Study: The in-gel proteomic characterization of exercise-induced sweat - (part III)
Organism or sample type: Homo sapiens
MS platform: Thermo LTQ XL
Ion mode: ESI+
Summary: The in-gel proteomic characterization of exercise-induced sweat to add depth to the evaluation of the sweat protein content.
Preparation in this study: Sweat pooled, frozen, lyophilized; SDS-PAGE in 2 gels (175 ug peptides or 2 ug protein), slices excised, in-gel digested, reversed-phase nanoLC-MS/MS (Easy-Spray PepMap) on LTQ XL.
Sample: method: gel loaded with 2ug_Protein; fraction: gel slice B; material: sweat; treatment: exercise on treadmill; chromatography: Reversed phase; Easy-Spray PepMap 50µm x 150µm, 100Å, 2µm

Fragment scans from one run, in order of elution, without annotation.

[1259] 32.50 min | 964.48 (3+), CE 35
614.41, 326 | 728.33, 302 | 946.34, 999 | 947.39, 332 | 1139.90, 330 | 1230.70, 655 | 1317.21, 320 | 1326.04, 804 | 1326.90, 368 | 1345.02, 847

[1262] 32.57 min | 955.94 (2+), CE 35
690.44, 409 | 777.51, 999 | 890.42, 254 | 938.15, 596 | 1116.63, 283 | 1163.60, 255 | 1292.41, 276 | 1450.84, 207 | 1451.99, 215 | 1668.75, 263

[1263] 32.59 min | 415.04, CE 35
326.97, 999 | 344.66, 124 | 368.91, 18 | 386.94, 27 | 394.89, 15 | 396.26, 47 | 397.00, 151 | 398.43, 22 | 399.18, 15 | 414.89, 17

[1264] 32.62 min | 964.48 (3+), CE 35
614.39, 999 | 743.56, 398 | 946.28, 676 | 947.70, 901 | 948.71, 571 | 1075.25, 598 | 1279.91, 579 | 1326.07, 479 | 1344.92, 987 | 1345.84, 437

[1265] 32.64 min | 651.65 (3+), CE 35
448.36, 570 | 507.06, 609 | 561.38, 705 | 616.75, 744 | 617.57, 379 | 633.37, 557 | 634.13, 701 | 696.81, 622 | 721.53, 999 | 753.52, 455

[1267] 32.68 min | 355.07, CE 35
267.00, 999 | 269.01, 16 | 284.88, 141 | 337.03, 38 | 339.04, 41

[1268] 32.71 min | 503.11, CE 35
221.06, 79 | 281.03, 999 | 298.72, 107 | 341.15, 98 | 415.04, 283 | 456.71, 38 | 457.98, 30 | 484.08, 74 | 484.91, 243 | 485.93, 70

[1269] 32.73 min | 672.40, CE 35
254.72, 157 | 255.35, 345 | 472.27, 172 | 625.58, 156 | 628.43, 999 | 640.04, 143 | 653.36, 258 | 654.36, 858 | 655.44, 260 | 663.09, 221

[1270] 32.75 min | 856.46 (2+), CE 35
462.36, 99 | 714.52, 999 | 764.13, 183 | 827.41, 114 | 837.46, 177 | 838.20, 222 | 839.06, 191 | 842.16, 197 | 843.81, 183 | 1428.04, 121

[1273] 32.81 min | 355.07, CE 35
267.01, 999 | 269.05, 15 | 284.89, 125 | 336.97, 51 | 339.19, 32

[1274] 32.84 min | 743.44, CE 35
255.22, 201 | 272.29, 250 | 320.24, 267 | 436.18, 118 | 681.61, 103 | 696.85, 119 | 699.44, 478 | 724.74, 122 | 725.48, 999 | 726.62, 195

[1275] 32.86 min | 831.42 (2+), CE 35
331.37, 274 | 630.39, 191 | 798.56, 318 | 820.50, 202 | 855.60, 435 | 1015.66, 796 | 1143.66, 373 | 1290.71, 999 | 1331.54, 259 | 1488.72, 256
